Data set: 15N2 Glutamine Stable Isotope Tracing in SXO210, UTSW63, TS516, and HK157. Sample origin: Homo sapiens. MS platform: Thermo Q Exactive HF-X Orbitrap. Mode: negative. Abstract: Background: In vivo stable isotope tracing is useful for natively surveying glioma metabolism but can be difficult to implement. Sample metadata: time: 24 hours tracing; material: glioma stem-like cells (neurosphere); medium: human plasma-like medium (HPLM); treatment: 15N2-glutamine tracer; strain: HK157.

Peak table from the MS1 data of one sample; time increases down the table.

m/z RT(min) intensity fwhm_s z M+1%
240.016 2.22 3.6e4 20 - -
790.560 2.22 3.5e4 22 - -
105.017 2.24 6.7e4 17 - -
384.930 2.24 3.9e4 21 - -
96.977 2.26 1.8e5 6 - -
125.035 2.26 6.5e4 38 - -
185.014 2.26 5.8e4 10 - -
160.512 2.26 5.4e4 30 - -
385.114 2.27 1.3e5 9 - -
136.045 2.27 7.6e4 9 - -
101.080 2.27 4.1e4 9 - -
186.042 2.27 4.0e4 9 - -
273.076 2.27 4.0e4 48 - -
185.058 2.27 3.7e4 8 - -
100.961 2.29 1.7e5 5 - -
114.936 2.29 1.2e5 5 - -
74.962 2.29 6.1e4 20 - -
229.113 2.29 4.8e4 8 - -
162.960 2.29 4.7e4 48 - -
384.990 2.31 5.6e4 41 - -
99.045 2.31 3.7e4 39 - -
133.999 2.31 3.6e4 13 - -
124.991 2.31 3.5e4 12 - -
122.967 2.33 4.2e4 80 - -
164.984 2.33 4.0e4 38 - -
100.961 2.35 3.4e5 13 - -
241.083 2.35 7.2e4 37 - -
158.989 2.35 6.9e4 69 - -
112.051 2.35 5.1e4 17 - -
160.999 2.35 4.9e4 43 - -
136.019 2.35 4.4e4 9 - -
94.985 2.35 3.6e4 9 - -
168.994 2.37 1.1e5 9 - -
139.007 2.37 8.3e4 21 - -
186.007 2.37 6.3e4 67 - -
185.014 2.37 5.5e4 7 - -
136.044 2.39 8.8e4 49 - -
186.041 2.39 4.2e4 43 - -
599.320 2.39 3.6e4 10 - -
278.845 2.41 4.0e4 65 - -
163.076 2.41 3.8e4 26 - -
131.071 2.43 5.4e4 6 - -
182.988 2.43 5.1e4 28 - -
125.006 2.43 4.4e4 45 - -
150.988 2.43 4.4e4 45 - -
171.031 2.43 3.6e4 13 - -
279.232 2.43 3.6e4 9 - -
182.521 2.45 8.4e4 63 - -
154.936 2.45 5.0e4 31 - -
135.986 2.47 6.9e4 14 - -
185.998 2.47 6.7e4 20 - -
277.059 2.47 4.4e4 35 - -
185.118 2.47 3.6e4 12 - -
262.872 2.47 3.5e4 7 - -
134.925 2.49 4.9e4 59 - -
323.043 2.49 3.9e4 40 - -
164.978 2.49 3.8e4 7 - -
166.054 2.51 7.7e5 83 - -
185.014 2.51 7.8e4 7 - -
236.021 2.51 5.3e4 44 - -
214.145 2.51 5.2e4 35 - -
230.914 2.51 4.1e4 33 - -
101.981 2.53 7.5e4 35 - -
114.980 2.53 3.5e4 29 - -
108.902 2.55 9.4e4 89 - -
211.965 2.57 5.5e4 65 - -
88.048 2.57 5.2e4 54 - -
101.042 2.57 5.2e4 69 - -
125.007 2.57 4.0e4 9 - -
145.050 2.57 3.9e4 13 - -
225.006 2.57 3.5e4 26 - -
72.993 2.59 7.1e5 58 - -
149.905 2.59 2.2e5 11 - -
158.871 2.59 1.3e5 13 - -
123.902 2.59 1.0e5 11 - -
135.921 2.59 9.4e4 123 - -
194.937 2.59 8.5e4 79 - -
151.903 2.59 8.5e4 11 - -
160.969 2.59 5.1e4 14 - -
254.874 2.59 5.0e4 29 - -
305.033 2.59 4.1e4 23 - -
149.944 2.59 3.9e4 9 - -
320.043 2.59 3.8e4 13 - -
204.913 2.61 1.6e5 92 - -
384.830 2.61 1.5e5 55 - -
160.868 2.61 8.0e4 13 - -
200.911 2.61 7.6e4 27 - -
116.961 2.61 6.2e4 16 - -
198.965 2.61 5.7e4 27 - -
180.952 2.61 5.4e4 89 - -
160.935 2.61 5.1e4 54 - -
241.072 2.61 4.9e4 18 - -
134.007 2.61 4.9e4 5 - -
180.926 2.61 4.2e4 90 - -
213.186 2.61 3.7e4 26 - -
147.946 2.62 9.1e4 11 - -
224.854 2.62 8.8e4 8 - -
185.014 2.62 7.9e4 12 - -
260.879 2.62 5.6e4 57 - -
162.866 2.62 5.0e4 9 - -
140.970 2.62 3.8e4 20 - -
240.016 2.62 3.5e4 8 - -
96.977 2.64 2.5e5 34 - -
187.097 2.64 5.0e4 63 - -
151.902 2.64 4.4e4 8 - -
156.955 2.66 9.0e4 88 - -
136.018 2.66 4.4e4 47 - -
193.015 2.66 3.5e4 16 - -
100.985 2.68 6.7e4 14 - -
212.078 2.68 5.5e4 78 - -
244.905 2.68 5.5e4 58 - -
111.008 2.68 5.1e4 40 - -
271.105 2.68 4.3e4 39 - -
113.952 2.68 4.3e4 36 - -
384.957 2.70 1.0e5 82 - -
136.991 2.70 8.1e4 37 - -
225.007 2.70 4.5e4 26 - -
94.925 2.72 1.3e5 136 - -
110.899 2.72 7.1e4 82 - -
135.031 2.74 7.8e4 105 - -
135.045 2.74 6.5e4 39 - -
198.965 2.74 5.8e4 29 - -
212.027 2.74 4.1e4 14 - -
94.998 2.76 1.6e5 12 - -
384.834 2.76 1.3e5 23 - -
196.900 2.76 8.0e4 80 - -
116.959 2.76 6.3e4 9 - -
186.041 2.76 4.8e4 39 - -
170.910 2.76 4.0e4 5 - -
168.993 2.78 1.4e5 19 - -
215.032 2.78 8.5e4 97 - -
127.015 2.78 8.4e4 51 - -
150.947 2.78 6.1e4 89 - -
130.957 2.78 6.0e4 78 - -
103.921 2.78 4.2e4 6 - -
105.920 2.80 9.2e4 7 - -
115.051 2.80 6.6e4 16 - -
165.040 2.80 4.4e4 52 - -
223.033 2.80 3.8e4 12 - -
360.239 2.82 1.3e5 87 - -
224.853 2.82 1.0e5 15 - -
94.983 2.82 6.4e4 16 - -
168.996 2.84 3.7e4 6 - -
330.901 2.86 3.7e4 6 - -
126.002 2.88 4.9e5 125 - -
375.030 2.88 1.0e5 23 - -
139.938 2.88 9.8e4 81 - -
246.057 2.88 7.6e4 77 - -
139.978 2.88 5.8e4 18 - -
143.035 2.88 5.1e4 48 - -
186.991 2.88 4.9e4 37 - -
197.049 2.88 4.5e4 12 - -
91.040 2.88 3.9e4 41 - -
135.974 2.88 3.7e4 32 - -
224.013 2.88 3.7e4 63 - -
202.907 2.88 3.7e4 51 - -
240.016 2.88 3.5e4 20 - -
168.066 2.90 2.0e5 21 - -
101.042 2.90 7.0e4 44 - -
262.871 2.90 4.8e4 21 - -
183.013 2.90 4.7e4 8 - -
124.997 2.92 3.5e5 7 - -
124.996 2.92 1.4e5 13 - -
172.929 2.92 1.2e5 71 - -
135.986 2.92 8.3e4 19 - -
211.028 2.92 8.3e4 16 - -
132.923 2.92 8.1e4 61 - -
229.113 2.92 6.7e4 22 - -
228.984 2.92 6.4e4 41 - -
158.970 2.92 6.3e4 56 - -
162.982 2.92 4.7e4 12 - -
225.007 2.92 4.6e4 6 - -
163.026 2.92 4.3e4 26 - -
305.033 2.92 3.8e4 60 - -
223.919 2.92 3.7e4 34 - -
164.978 2.92 3.7e4 28 - -
96.977 2.94 2.7e5 7 - -
195.042 2.94 1.8e5 66 - -
185.082 2.94 6.3e4 36 - -
168.980 2.94 3.9e4 18 - -
170.910 2.94 3.5e4 8 - -
115.040 2.96 2.9e5 32 - -
92.928 2.96 2.1e5 91 - -
136.943 2.96 1.6e5 60 - -
220.887 2.96 1.3e5 90 - -
254.961 2.96 1.1e5 58 - -
125.996 2.96 8.0e4 94 - -
150.056 2.96 5.4e4 19 - -
223.030 2.96 5.4e4 34 - -
391.004 2.96 5.4e4 36 - -
308.890 2.96 4.8e4 19 - -
114.009 2.96 4.5e4 30 - -
233.924 2.96 4.3e4 68 - -
204.970 2.96 4.2e4 48 - -
144.975 2.96 3.9e4 13 - -
252.035 2.96 3.7e4 16 - -
171.031 2.96 3.6e4 25 - -
185.154 2.97 5.0e4 37 - -
254.874 2.97 5.0e4 39 - -
223.020 2.97 4.3e4 50 - -
